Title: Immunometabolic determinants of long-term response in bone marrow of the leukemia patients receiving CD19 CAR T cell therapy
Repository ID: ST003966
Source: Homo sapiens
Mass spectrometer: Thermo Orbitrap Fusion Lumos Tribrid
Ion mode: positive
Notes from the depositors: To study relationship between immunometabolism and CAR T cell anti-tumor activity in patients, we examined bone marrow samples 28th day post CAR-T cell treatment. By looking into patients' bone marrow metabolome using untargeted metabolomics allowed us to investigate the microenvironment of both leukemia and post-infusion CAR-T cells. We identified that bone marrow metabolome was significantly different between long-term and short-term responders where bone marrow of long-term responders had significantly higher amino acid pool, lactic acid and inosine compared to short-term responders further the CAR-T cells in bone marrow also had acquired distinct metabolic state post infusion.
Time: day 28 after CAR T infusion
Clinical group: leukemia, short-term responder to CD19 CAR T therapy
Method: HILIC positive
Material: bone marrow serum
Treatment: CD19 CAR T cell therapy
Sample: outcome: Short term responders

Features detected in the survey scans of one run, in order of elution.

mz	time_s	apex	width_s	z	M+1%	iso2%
225.1346	234	1.8e5	36	-	-	-
499.3853	235	3.9e5	14	1	35	-
83.0603	236	2.0e6	5	-	-	-
86.0600	237	1.8e6	21	-	-	-
124.0869	237	1.8e6	28	-	-	-
166.0723	237	1.9e5	11	-	-	-
534.2579	237	2.0e5	4	-	-	-
224.1758	237	1.8e5	40	-	-	-
479.2960	237	1.7e5	32	-	-	-
177.1387	238	3.4e5	46	-	-	-
109.0760	238	1.8e5	54	-	-	-
114.0611	238	1.8e6	3	-	-	-
86.0600	240	1.7e6	6	-	-	-
178.2886	240	9.1e5	5	-	-	-
153.0406	241	3.1e5	6	-	-	-
158.1539	241	2.6e5	67	-	-	-
118.1226	242	1.7e5	13	-	-	-
575.2556	242	1.9e5	4	-	-	-
186.9953	242	1.9e5	5	-	-	-
283.0255	243	5.8e5	30	-	-	-
112.7700	243	2.2e5	7	-	-	-
391.1976	243	1.7e5	15	-	-	-
394.3522	243	1.7e5	7	-	-	-
246.2065	243	1.6e5	5	-	-	-
511.3595	243	1.8e5	6	-	-	-
152.0220	243	1.8e5	7	-	-	-
519.3257	244	2.1e5	34	-	-	-
327.0504	245	9.4e5	22	-	-	-
213.9914	245	5.2e5	15	-	-	-
610.4021	245	2.0e5	11	-	-	-
86.0600	246	1.7e6	6	-	-	-
114.0572	246	6.3e5	23	-	-	-
103.1310	246	2.2e5	33	-	-	-
111.0920	246	2.0e5	3	-	-	-
178.2887	246	1.6e6	3	-	-	-
203.1835	246	7.2e5	25	-	-	-
114.0510	246	4.3e5	20	-	-	-
227.1149	246	3.6e5	6	-	-	-
328.0516	246	1.9e5	6	-	-	-
181.0529	247	3.0e5	26	-	-	-
158.1539	247	2.5e5	11	-	-	-
147.0805	247	1.8e5	4	-	-	-
300.2018	248	2.1e5	11	-	-	-
261.1598	249	2.0e5	6	-	-	-
512.3093	249	1.9e5	12	-	-	-
287.0202	249	1.9e5	11	-	-	-
217.0145	249	3.0e5	36	-	-	-
83.0603	250	1.7e6	5	-	-	-
114.0753	250	1.4e6	2	-	-	-
104.9921	250	2.0e5	5	-	-	-
352.3207	250	1.8e5	4	-	-	-
126.1107	251	3.2e5	47	-	-	-
399.1621	252	1.9e5	9	-	-	-
87.0441	252	1.8e5	8	-	-	-
172.1193	253	2.5e5	19	-	-	-
335.2796	253	1.8e5	4	-	-	-
114.0806	253	5.9e5	17	-	-	-
235.9734	253	5.6e5	18	-	-	-
114.2335	253	5.2e5	6	-	-	-
115.3859	253	3.3e5	13	-	-	-
591.3176	253	3.2e5	26	-	-	-
222.1127	253	2.7e5	4	-	-	-
395.2067	253	1.6e5	4	-	-	-
289.0470	254	8.4e5	15	-	-	-
114.0890	254	4.7e5	10	-	-	-
637.4297	254	4.5e5	16	1	42	-
227.1384	254	4.4e5	6	-	-	-
112.7687	254	3.2e5	22	-	-	-
114.0975	254	2.4e5	10	-	-	-
72.0444	254	1.9e5	13	-	-	-
83.0603	254	1.6e6	6	-	-	-
115.0715	254	1.0e6	19	-	-	-
114.0530	254	6.0e5	5	-	-	-
274.2744	254	2.3e5	8	-	-	-
394.3523	254	1.7e5	3	-	-	-
115.3862	255	3.1e5	9	-	-	-
702.5624	255	1.8e5	4	-	-	-
92.0368	255	2.2e5	12	-	-	-
228.1221	256	1.5e6	22	-	-	-
609.3984	257	6.0e5	18	1	33	-
349.0323	257	2.1e5	19	-	-	-
249.1071	258	8.4e5	18	-	-	-
86.0712	258	7.2e5	22	-	-	-
396.0845	258	5.1e5	11	-	-	-
635.4138	258	2.7e5	23	-	-	-
633.3985	258	3.2e5	21	-	-	-
152.0221	258	3.1e5	10	-	-	-
178.2912	259	7.9e5	5	-	-	-
83.0603	260	1.6e6	3	-	-	-
130.0611	260	2.3e5	9	-	-	-
291.0453	261	4.4e5	18	-	-	-
178.2870	261	1.2e6	7	-	-	-
104.9922	262	1.9e5	3	-	-	-
371.1674	263	2.2e5	8	-	-	-
251.1016	263	1.8e5	4	-	-	-
138.0427	263	1.6e6	7	-	-	-
142.0862	263	5.0e5	17	-	-	-
399.1622	263	2.0e5	6	-	-	-
125.0709	264	1.5e6	34	-	-	-
264.1744	264	3.0e5	6	-	-	-
